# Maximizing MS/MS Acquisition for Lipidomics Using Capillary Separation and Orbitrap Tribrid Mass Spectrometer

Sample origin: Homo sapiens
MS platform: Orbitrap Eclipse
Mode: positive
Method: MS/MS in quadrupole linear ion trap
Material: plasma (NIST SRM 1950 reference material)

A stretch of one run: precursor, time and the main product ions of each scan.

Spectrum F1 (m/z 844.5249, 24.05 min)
m/z 86.1070 | 346 / 162.9770 | 330 / 184.0760 | 845 / 252.1210 | 73 / 264.2480 | 732 / 282.1860 | 71 / 502.4500 | 71 / 520.5140 | 59 / 623.5020 | 62 / 661.5391 | 433 / 662.1800 | 62 / 785.5070 | 1000 / 786.3240 | 41 / 786.7470 | 65.

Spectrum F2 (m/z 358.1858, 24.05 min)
m/z 55.0081 | 70 / 57.0330 | 161 / 70.9220 | 82 / 73.0290 | 141 / 81.0581 | 104 / 83.1040 | 75 / 91.0040 | 93 / 97.1140 | 73 / 99.0630 | 1000 / 100.0161 | 376 / 109.0470 | 110 / 111.0730 | 51 / 123.0810 | 57 / 148.9941 | 74 / 164.8460 | 58 / 177.1531 | 162 / 207.0061 | 49 / 269.0500 | 67 / 270.1680 | 125 / 287.0370 | 56 / 324.8830 | 56 / 341.2200 | 169.

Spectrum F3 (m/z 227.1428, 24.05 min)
m/z 54.9730 | 1000 / 56.9590 | 415 / 69.0051 | 66 / 72.9990 | 167 / 83.0561 | 524 / 97.1331 | 58 / 100.0701 | 65 / 107.0460 | 59 / 109.0611 | 43 / 121.0000 | 63 / 171.0700 | 68 / 209.0690 | 76.

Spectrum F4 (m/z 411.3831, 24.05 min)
m/z 56.9901 | 425 / 66.9901 | 1000 / 69.0821 | 115 / 73.9860 | 191 / 81.0700 | 252 / 83.0880 | 415 / 85.0600 | 492 / 95.0670 | 594 / 109.0201 | 195 / 113.0930 | 882 / 123.0540 | 142 / 130.9780 | 226 / 148.9900 | 132 / 161.0110 | 99 / 163.0800 | 102 / 175.0840 | 151 / 275.2730 | 111 / 326.9741 | 133 / 327.3881 | 158 / 355.1750 | 101 / 355.7730 | 126 / 369.0410 | 106.

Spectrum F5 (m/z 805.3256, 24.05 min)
m/z 86.0731 | 116 / 95.1151 | 44 / 147.0101 | 273 / 184.1010 | 196 / 266.2860 | 46 / 284.2910 | 59 / 600.5630 | 154 / 621.5780 | 141 / 622.5830 | 1000 / 746.5181 | 392.

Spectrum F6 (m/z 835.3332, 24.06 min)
m/z 184.0840 | 1000 / 185.0331 | 273 / 186.0390 | 102.

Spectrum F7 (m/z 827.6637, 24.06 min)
m/z 146.9500 | 143 / 184.1050 | 43 / 623.5731 | 115 / 645.5410 | 1000 / 769.5940 | 328.

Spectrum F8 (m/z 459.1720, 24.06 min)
m/z 72.9680 | 113 / 91.0600 | 77 / 94.9700 | 77 / 119.0390 | 125 / 149.0330 | 275 / 149.9640 | 132 / 159.0791 | 1000 / 167.0370 | 221 / 167.9310 | 101 / 221.1010 | 171 / 222.1180 | 234 / 225.1170 | 350 / 225.9680 | 168 / 226.2871 | 94 / 239.0040 | 205 / 239.9810 | 221 / 298.8990 | 173 / 300.0551 | 311 / 348.1141 | 86 / 382.3581 | 76 / 383.3191 | 865 / 404.2670 | 99.

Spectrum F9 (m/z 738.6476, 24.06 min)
m/z 146.9590 | 147 / 184.0110 | 1000 / 185.0590 | 135 / 368.3860 | 50 / 467.2720 | 55 / 615.5270 | 401.

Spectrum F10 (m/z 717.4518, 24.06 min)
m/z 184.0500 | 1000 / 185.0080 | 158 / 661.4190 | 44.

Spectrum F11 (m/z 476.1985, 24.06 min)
m/z 142.1171 | 1000 / 148.9740 | 346 / 149.8660 | 337 / 167.0520 | 239 / 222.0851 | 566 / 223.9770 | 274 / 226.0901 | 385 / 227.0650 | 369 / 228.1130 | 246 / 239.2121 | 472 / 239.9961 | 396 / 241.0421 | 629 / 242.0350 | 500 / 295.9550 | 314 / 299.3000 | 320 / 300.1590 | 287 / 301.1260 | 371 / 302.0930 | 759 / 367.1650 | 313 / 372.0790 | 840 / 423.3720 | 728 / 461.5150 | 301.

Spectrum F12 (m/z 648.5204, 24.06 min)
m/z 66.9690 | 133 / 69.0900 | 128 / 71.0850 | 119 / 78.9760 | 141 / 81.0600 | 312 / 83.1101 | 196 / 93.0600 | 182 / 97.1150 | 175 / 107.0420 | 208 / 109.0910 | 214 / 123.0580 | 182 / 131.0110 | 167 / 133.1130 | 186 / 137.0090 | 126 / 149.1031 | 177 / 184.1311 | 268 / 337.3560 | 590 / 338.3310 | 453 / 339.2910 | 252 / 614.4401 | 214 / 632.3530 | 157 / 634.4460 | 1000.

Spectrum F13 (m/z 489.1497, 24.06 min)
m/z 72.9910 | 165 / 74.0640 | 165 / 91.0340 | 154 / 95.0480 | 181 / 105.0591 | 1000 / 119.1350 | 252 / 120.0350 | 100 / 123.0940 | 339 / 135.1291 | 99 / 321.0261 | 188 / 357.8021 | 92 / 377.2980 | 763 / 400.9400 | 260 / 411.0211 | 487 / 411.4150 | 98 / 418.8651 | 348 / 419.2110 | 335 / 433.0810 | 239 / 433.4601 | 333 / 447.4841 | 109 / 471.3250 | 180 / 471.6790 | 103.

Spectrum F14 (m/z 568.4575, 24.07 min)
m/z 104.1210 | 41 / 123.0800 | 146 / 184.0681 | 308 / 311.2780 | 96 / 368.3980 | 1000 / 512.3400 | 46.

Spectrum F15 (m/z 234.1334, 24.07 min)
m/z 55.0230 | 125 / 56.9180 | 133 / 71.0370 | 156 / 83.0090 | 102 / 89.0360 | 83 / 100.9980 | 66 / 111.0120 | 474 / 129.0581 | 89 / 154.9970 | 410 / 173.0661 | 1000 / 178.0171 | 63 / 199.2280 | 84 / 206.1481 | 86 / 217.0141 | 721.

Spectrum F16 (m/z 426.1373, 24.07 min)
m/z 56.9730 | 57 / 71.0490 | 97 / 85.0490 | 110 / 97.1130 | 48 / 101.0640 | 176 / 184.0650 | 55 / 228.9651 | 1000 / 271.0110 | 526 / 288.9410 | 81 / 326.2690 | 41 / 348.9130 | 73 / 349.2861 | 120 / 355.7700 | 442 / 369.2811 | 45.

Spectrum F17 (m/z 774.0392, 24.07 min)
m/z 167.0890 | 223 / 183.9420 | 681 / 221.0130 | 192 / 225.0240 | 316 / 226.9240 | 241 / 239.0820 | 432 / 241.1551 | 267 / 267.2280 | 172 / 299.0401 | 335 / 314.2210 | 566 / 382.7591 | 409 / 424.8051 | 607 / 439.7620 | 241 / 466.8230 | 349 / 481.8851 | 248 / 508.9560 | 1000 / 512.7391 | 223 / 513.7360 | 190 / 540.9631 | 391 / 576.9350 | 377 / 603.9031 | 336 / 714.0210 | 616.

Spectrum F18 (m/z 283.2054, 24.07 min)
m/z 54.9551 | 116 / 56.9701 | 104 / 88.0151 | 351 / 142.0271 | 1000 / 227.0600 | 49.

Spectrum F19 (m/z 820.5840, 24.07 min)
m/z 86.1071 | 119 / 184.0880 | 1000 / 185.1470 | 174 / 186.1100 | 68 / 639.6650 | 44 / 763.5250 | 81.

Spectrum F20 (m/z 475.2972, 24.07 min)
m/z 57.0361 | 41 / 149.0431 | 64 / 307.0870 | 356 / 363.2170 | 1000 / 419.3260 | 159 / 457.3840 | 54.

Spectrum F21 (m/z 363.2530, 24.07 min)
m/z 56.9271 | 257 / 95.0720 | 43 / 148.9780 | 1000 / 251.0780 | 209 / 307.0410 | 107.

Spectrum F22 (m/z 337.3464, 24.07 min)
m/z 54.9871 | 354 / 56.9540 | 1000 / 67.0271 | 264 / 68.9720 | 622 / 71.0171 | 882 / 81.0630 | 610 / 83.1191 | 474 / 84.9731 | 318 / 87.0951 | 355 / 95.1030 | 852 / 97.0770 | 449 / 99.0781 | 427 / 109.0720 | 448 / 123.0890 | 475 / 125.1170 | 246 / 135.0070 | 301 / 137.0210 | 344 / 221.0670 | 856 / 249.2271 | 563 / 277.0140 | 305 / 277.3260 | 404 / 319.2690 | 411.

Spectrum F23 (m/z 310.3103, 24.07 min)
m/z 54.9620 | 119 / 56.9410 | 548 / 58.9600 | 671 / 60.0011 | 136 / 68.9721 | 323 / 71.0380 | 199 / 81.0210 | 141 / 83.0250 | 305 / 95.1240 | 278 / 97.0400 | 471 / 100.9950 | 1000 / 111.0111 | 421 / 121.0211 | 129 / 122.9871 | 210 / 135.0540 | 135 / 137.0360 | 144 / 148.9471 | 115 / 163.0661 | 140 / 209.1961 | 122 / 264.9771 | 106 / 265.2990 | 201 / 292.0381 | 126.

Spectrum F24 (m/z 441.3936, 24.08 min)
m/z 56.9211 | 48 / 71.0950 | 55 / 85.0230 | 63 / 99.0100 | 1000 / 101.0150 | 54 / 109.0960 | 40 / 111.0950 | 102 / 121.0770 | 53 / 123.1651 | 52 / 129.0591 | 71 / 135.0830 | 43 / 159.0240 | 149 / 180.8970 | 73 / 265.2931 | 75 / 315.1801 | 65 / 352.0490 | 240 / 352.4311 | 76 / 371.6711 | 74 / 381.2080 | 139 / 385.1831 | 42.

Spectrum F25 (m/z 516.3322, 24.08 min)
m/z 74.0230 | 121 / 80.9860 | 82 / 87.8850 | 81 / 88.9080 | 90 / 104.0911 | 161 / 109.0141 | 90 / 119.0240 | 870 / 127.1160 | 265 / 135.0900 | 138 / 155.0140 | 161 / 169.8341 | 146 / 204.0390 | 103 / 284.9840 | 150 / 327.0190 | 146 / 327.3340 | 200 / 355.2770 | 1000 / 403.0350 | 183 / 404.1400 | 199 / 415.1940 | 192 / 457.2310 | 125 / 460.3170 | 472 / 498.3810 | 119.

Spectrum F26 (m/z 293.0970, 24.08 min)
m/z 42.9810 | 57 / 54.9361 | 55 / 57.0650 | 198 / 59.0340 | 146 / 70.9510 | 113 / 81.0310 | 76 / 83.0010 | 83 / 95.0861 | 109 / 97.0470 | 84 / 101.1220 | 660 / 109.0530 | 82 / 121.1640 | 103 / 123.0480 | 1000 / 125.1491 | 81 / 135.0811 | 91 / 148.9680 | 465 / 158.9770 | 55 / 197.1511 | 187 / 201.0670 | 56 / 232.9350 | 71 / 237.0181 | 151 / 275.1120 | 80.

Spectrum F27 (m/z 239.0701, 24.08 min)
m/z 54.9890 | 78 / 56.9190 | 318 / 58.9500 | 70 / 71.0720 | 61 / 72.9610 | 345 / 81.1070 | 128 / 83.0270 | 118 / 89.0381 | 283 / 91.0930 | 503 / 97.0031 | 86 / 104.9891 | 330 / 109.1101 | 152 / 119.1131 | 81 / 123.0350 | 180 / 133.0211 | 62 / 137.0911 | 128 / 147.0461 | 69 / 151.0700 | 57 / 163.0770 | 84 / 182.9841 | 120 / 197.0861 | 118 / 221.1221 | 1000.

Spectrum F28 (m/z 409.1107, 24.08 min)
m/z 54.9261 | 62 / 56.8921 | 85 / 69.0520 | 70 / 71.0830 | 59 / 81.0490 | 76 / 82.9500 | 77 / 95.0740 | 59 / 97.0481 | 77 / 101.1201 | 58 / 110.8680 | 49 / 123.1270 | 49 / 135.0880 | 59 / 229.0100 | 1000 / 230.9760 | 64 / 271.0380 | 731 / 295.1700 | 48 / 297.2771 | 46 / 353.2450 | 125 / 391.1210 | 62 / 391.4530 | 86.

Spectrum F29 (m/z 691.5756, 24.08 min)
m/z 184.1310 | 1000 / 185.0101 | 304 / 186.0550 | 129 / 569.4670 | 50.

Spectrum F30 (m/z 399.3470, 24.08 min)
m/z 54.9661 | 240 / 56.9950 | 1000 / 71.0660 | 449 / 85.0700 | 373 / 88.0790 | 436 / 99.0900 | 250 / 101.0361 | 381 / 102.0591 | 326 / 110.9871 | 369 / 129.0200 | 456 / 147.1190 | 328 / 199.0110 | 395 / 221.1241 | 423 / 249.1061 | 943 / 267.1151 | 675 / 277.2220 | 570 / 295.1731 | 528 / 340.0380 | 228 / 356.8170 | 340 / 358.6931 | 265 / 372.3411 | 304 / 372.8540 | 639.

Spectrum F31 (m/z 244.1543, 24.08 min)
m/z 54.9160 | 789 / 56.9930 | 45 / 68.9530 | 47 / 72.9420 | 283 / 83.0670 | 1000 / 84.8830 | 54 / 111.9920 | 86 / 129.9960 | 69 / 131.9541 | 55 / 157.9760 | 48 / 159.9460 | 356 / 187.9791 | 83 / 215.9510 | 186 / 226.1020 | 87 / 234.0510 | 52.

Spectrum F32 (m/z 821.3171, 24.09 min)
m/z 86.0480 | 231 / 130.1010 | 40 / 184.0580 | 1000 / 185.1440 | 138 / 762.4890 | 57.

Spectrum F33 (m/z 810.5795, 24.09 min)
m/z 184.1521 | 1000 / 185.0600 | 263 / 186.0621 | 111 / 810.5880 | 69.

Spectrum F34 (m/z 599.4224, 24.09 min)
m/z 66.9930 | 397 / 68.9900 | 260 / 71.0681 | 196 / 81.0241 | 736 / 83.0780 | 209 / 85.0700 | 167 / 91.0400 | 173 / 93.0851 | 324 / 95.0930 | 738 / 97.0940 | 209 / 109.0520 | 446 / 119.1410 | 252 / 121.0721 | 282 / 123.0601 | 263 / 133.1350 | 176 / 135.1350 | 213 / 147.0370 | 189 / 263.1360 | 195 / 313.3220 | 1000 / 403.2361 | 427 / 487.3150 | 271 / 543.4440 | 471.

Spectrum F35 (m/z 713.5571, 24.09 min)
m/z 86.0880 | 143 / 146.9160 | 176 / 184.0941 | 147 / 424.6820 | 43 / 508.4271 | 94 / 509.0021 | 42 / 530.4940 | 922 / 654.5010 | 1000.

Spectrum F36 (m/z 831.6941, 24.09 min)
m/z 86.0990 | 123 / 146.9660 | 156 / 184.1201 | 1000 / 185.0511 | 49 / 571.5760 | 99 / 626.5870 | 114 / 647.6060 | 93 / 648.5861 | 577 / 772.4921 | 220.

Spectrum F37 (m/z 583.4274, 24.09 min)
m/z 68.9720 | 64 / 471.3190 | 529 / 527.4640 | 1000 / 583.4340 | 461.

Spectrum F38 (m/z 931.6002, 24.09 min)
m/z 81.0380 | 78 / 104.0030 | 174 / 131.0331 | 60 / 135.9980 | 70 / 184.0651 | 243 / 287.0670 | 87 / 306.0431 | 314 / 306.9261 | 115 / 329.1380 | 91 / 368.2070 | 111 / 469.4360 | 70 / 543.1180 | 78 / 550.4810 | 74 / 552.0911 | 58 / 592.4690 | 87 / 652.5430 | 394 / 653.4390 | 278 / 654.5920 | 1000 / 655.1600 | 132 / 788.3590 | 69 / 829.4650 | 62 / 835.5370 | 74.

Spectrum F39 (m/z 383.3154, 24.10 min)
m/z 57.0710 | 170 / 67.0230 | 59 / 69.0341 | 52 / 70.9940 | 122 / 81.0740 | 105 / 83.0780 | 60 / 84.9701 | 133 / 95.1300 | 118 / 97.0931 | 71 / 108.9960 | 68 / 111.0911 | 47 / 121.0740 | 25 / 137.1570 | 26 / 173.0740 | 33 / 193.1701 | 27 / 197.0511 | 48 / 213.0461 | 54 / 267.2700 | 25 / 277.3080 | 26 / 327.1380 | 133 / 365.3700 | 69 / 383.3210 | 1000.

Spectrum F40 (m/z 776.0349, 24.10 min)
m/z 86.0741 | 66 / 146.8970 | 46 / 184.0331 | 1000 / 184.9590 | 168 / 513.0031 | 81 / 580.9470 | 70 / 595.5240 | 168 / 607.9240 | 46 / 717.9710 | 64 / 719.5470 | 65.

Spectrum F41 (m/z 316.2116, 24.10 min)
m/z 71.0421 | 203 / 81.0740 | 307 / 83.0690 | 187 / 95.1301 | 310 / 97.1181 | 149 / 102.0730 | 378 / 121.1310 | 247 / 122.1461 | 202 / 123.0770 | 243 / 139.0900 | 517 / 140.0180 | 365 / 148.9860 | 229 / 150.0690 | 132 / 158.1090 | 149 / 159.0380 | 285 / 160.0491 | 142 / 176.0190 | 392 / 203.1371 | 450 / 204.1460 | 438 / 216.0590 | 1000 / 227.0800 | 150 / 259.9920 | 165.

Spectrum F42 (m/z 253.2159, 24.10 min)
m/z 54.9770 | 229 / 56.9591 | 939 / 66.9790 | 255 / 69.0140 | 248 / 71.0901 | 415 / 80.9901 | 478 / 83.0420 | 218 / 85.1051 | 379 / 95.1230 | 709 / 96.9500 | 470 / 99.0220 | 1000 / 107.0011 | 182 / 109.0250 | 391 / 119.0170 | 200 / 121.1251 | 225 / 122.9840 | 395 / 137.1150 | 192 / 141.0160 | 778 / 159.1150 | 198 / 179.1350 | 234 / 197.0780 | 799 / 228.9031 | 221.

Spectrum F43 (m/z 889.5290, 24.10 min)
m/z 86.0691 | 162 / 146.9080 | 156 / 183.9371 | 78 / 267.7740 | 44 / 311.3210 | 77 / 343.1821 | 87 / 470.3241 | 43 / 478.3380 | 53 / 490.3390 | 64 / 502.0820 | 43 / 599.5580 | 174 / 621.5490 | 1000 / 629.5010 | 76 / 629.8310 | 41 / 745.5021 | 564 / 745.8461 | 83 / 804.2681 | 73 / 804.6500 | 759 / 889.5320 | 81.

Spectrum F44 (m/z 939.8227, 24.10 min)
m/z 80.9430 | 60 / 147.0070 | 42 / 265.0770 | 90 / 345.1331 | 51 / 603.6540 | 1000 / 671.5710 | 510 / 769.3961 | 43 / 795.5900 | 189 / 854.6610 | 228.

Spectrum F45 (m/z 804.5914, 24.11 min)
m/z 86.0660 | 153 / 146.9621 | 263 / 184.0720 | 410 / 599.5720 | 161 / 621.5940 | 1000 / 745.5290 | 407.

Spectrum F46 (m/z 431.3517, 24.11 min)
m/z 57.0050 | 160 / 71.0300 | 155 / 81.1040 | 76 / 83.1090 | 75 / 85.1011 | 123 / 149.1190 | 131 / 151.0381 | 192 / 164.1310 | 149 / 165.1080 | 603 / 166.1570 | 535 / 167.0161 | 1000 / 176.9500 | 85 / 179.0380 | 113 / 193.0621 | 119 / 206.1360 | 116 / 207.0880 | 231 / 217.1090 | 101 / 220.2200 | 81 / 221.1730 | 87 / 361.0150 | 223 / 403.3251 | 97 / 413.2661 | 96.

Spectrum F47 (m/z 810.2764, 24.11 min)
m/z 86.0810 | 44 / 184.0901 | 1000 / 185.0571 | 251 / 186.0560 | 117.

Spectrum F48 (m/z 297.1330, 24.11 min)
m/z 54.9390 | 145 / 56.9931 | 248 / 69.0711 | 135 / 71.0750 | 82 / 72.9850 | 206 / 75.0390 | 77 / 81.0961 | 120 / 83.1070 | 126 / 85.0280 | 88 / 91.0520 | 226 / 93.0001 | 90 / 95.0230 | 85 / 97.0831 | 132 / 111.1490 | 86 / 133.0260 | 133 / 225.0760 | 358 / 226.1000 | 106 / 226.9921 | 1000 / 229.0110 | 125 / 279.2331 | 86 / 281.1340 | 179 / 283.0290 | 292.

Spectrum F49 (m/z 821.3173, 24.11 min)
m/z 86.0930 | 200 / 87.0590 | 41 / 184.0410 | 1000 / 185.0640 | 106 / 185.9791 | 57 / 639.5181 | 134 / 763.4860 | 57.

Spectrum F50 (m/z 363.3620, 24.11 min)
m/z 56.9851 | 554 / 69.0390 | 61 / 71.0090 | 74 / 81.0251 | 87 / 82.9930 | 61 / 85.0140 | 71 / 95.0390 | 75 / 97.0820 | 79 / 102.0140 | 49 / 109.0400 | 57 / 121.0800 | 63 / 123.1500 | 76 / 135.0860 | 59 / 138.9200 | 54 / 149.0031 | 1000 / 195.1660 | 208 / 209.2470 | 81 / 237.0520 | 48 / 251.0580 | 248 / 285.1140 | 47 / 307.0851 | 118 / 345.2530 | 78.

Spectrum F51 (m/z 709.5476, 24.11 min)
m/z 184.0611 | 1000 / 185.0650 | 410 / 186.0370 | 348.

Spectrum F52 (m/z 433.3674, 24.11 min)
m/z 57.0671 | 398 / 69.0670 | 231 / 71.0110 | 708 / 81.0880 | 158 / 83.0460 | 326 / 85.0680 | 424 / 97.0120 | 302 / 111.1251 | 381 / 119.0691 | 1000 / 120.1080 | 565 / 123.1190 | 202 / 129.0440 | 121 / 135.0150 | 389 / 136.0880 | 100 / 141.0140 | 121 / 149.0700 | 468 / 151.0390 | 187 / 167.0800 | 532 / 191.0770 | 147 / 377.1911 | 117 / 415.2870 | 133 / 416.3571 | 108.

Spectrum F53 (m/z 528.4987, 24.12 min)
m/z 57.0060 | 79 / 70.9200 | 62 / 89.0160 | 44 / 95.1200 | 112 / 102.0441 | 1000 / 104.0281 | 528 / 123.0330 | 53 / 133.1140 | 42 / 184.0410 | 629 / 229.1690 | 157 / 257.0421 | 81 / 283.2400 | 317 / 284.7341 | 42 / 285.0870 | 230 / 428.8440 | 45 / 471.4791 | 54 / 472.1840 | 187 / 472.5540 | 99 / 493.3680 | 494 / 509.9870 | 40 / 510.3990 | 110.

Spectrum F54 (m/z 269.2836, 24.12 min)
m/z 54.9571 | 265 / 57.0760 | 80 / 69.0080 | 59 / 81.0190 | 48 / 99.0490 | 1000.

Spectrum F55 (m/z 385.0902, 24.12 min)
m/z 73.0301 | 142 / 91.0480 | 143 / 99.0380 | 126 / 148.9621 | 179 / 167.0150 | 155 / 221.0950 | 394 / 225.0741 | 1000 / 226.9621 | 183 / 239.1051 | 434 / 280.9350 | 42 / 295.0470 | 146 / 298.9961 | 253 / 356.7250 | 380.

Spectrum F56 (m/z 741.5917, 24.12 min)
m/z 86.1160 | 46 / 184.0970 | 1000 / 185.0641 | 151 / 569.6020 | 63 / 600.5671 | 158.

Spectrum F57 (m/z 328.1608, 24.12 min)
m/z 57.0031 | 76 / 68.9870 | 89 / 73.0010 | 99 / 83.0480 | 45 / 85.0340 | 51 / 94.9490 | 59 / 97.0470 | 86 / 98.9670 | 261 / 109.0511 | 43 / 111.1170 | 152 / 215.1320 | 44 / 221.1331 | 870 / 224.7550 | 93 / 225.0980 | 205 / 227.0370 | 77 / 233.0781 | 57 / 233.9970 | 177 / 238.1330 | 54 / 239.0620 | 1000 / 252.0871 | 55.

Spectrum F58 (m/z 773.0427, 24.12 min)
m/z 149.0341 | 431 / 184.0180 | 969 / 185.1080 | 490 / 221.0550 | 603 / 225.0910 | 595 / 239.0680 | 797 / 239.9860 | 437 / 268.2831 | 435 / 269.2670 | 619 / 294.9120 | 603 / 314.2100 | 1000 / 370.1800 | 653 / 396.6900 | 358 / 465.9961 | 936 / 480.8750 | 442 / 491.0250 | 664 / 507.9730 | 889 / 534.7631 | 505 / 539.9051 | 426 / 575.8880 | 751 / 713.0471 | 582 / 713.4481 | 758.

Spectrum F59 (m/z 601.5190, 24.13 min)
m/z 66.9571 | 195 / 69.0800 | 179 / 71.0531 | 118 / 79.1110 | 123 / 81.0420 | 357 / 83.0360 | 107 / 84.9950 | 107 / 93.0770 | 188 / 95.1210 | 359 / 107.1100 | 114 / 109.1000 | 203 / 111.1171 | 65 / 121.0880 | 188 / 123.1570 | 112 / 135.0600 | 131 / 137.0811 | 52 / 149.0020 | 62 / 205.1290 | 99 / 239.2350 | 85 / 271.3080 | 52 / 313.3571 | 1000 / 341.1850 | 77.

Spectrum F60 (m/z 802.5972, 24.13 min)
m/z 86.1161 | 173 / 146.9041 | 285 / 184.0871 | 649 / 185.0390 | 75 / 284.2870 | 70 / 600.5300 | 142 / 621.4700 | 126 / 622.5840 | 1000 / 746.5150 | 436.

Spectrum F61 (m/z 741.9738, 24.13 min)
m/z 184.1190 | 1000 / 185.1120 | 126 / 240.1270 | 51 / 384.6740 | 72 / 399.6630 | 51 / 412.7450 | 191 / 426.7440 | 41 / 454.7560 | 94 / 455.0880 | 56 / 469.6790 | 124 / 470.0870 | 59 / 484.7881 | 69 / 490.1030 | 104 / 496.8290 | 309 / 511.8330 | 374 / 525.9720 | 95 / 538.9611 | 301 / 571.6260 | 341 / 578.9321 | 89 / 620.7630 | 203 / 621.1290 | 159 / 700.2870 | 66.

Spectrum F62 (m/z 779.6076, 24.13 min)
m/z 86.0680 | 56 / 147.0331 | 78 / 184.0910 | 1000 / 185.0811 | 78 / 186.0921 | 41 / 574.5190 | 47 / 596.4711 | 163 / 720.4871 | 111 / 779.6140 | 109.

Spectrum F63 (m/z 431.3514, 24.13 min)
m/z 119.1301 | 1000 / 135.0420 | 361 / 164.9780 | 45 / 167.0230 | 117 / 168.0480 | 49.
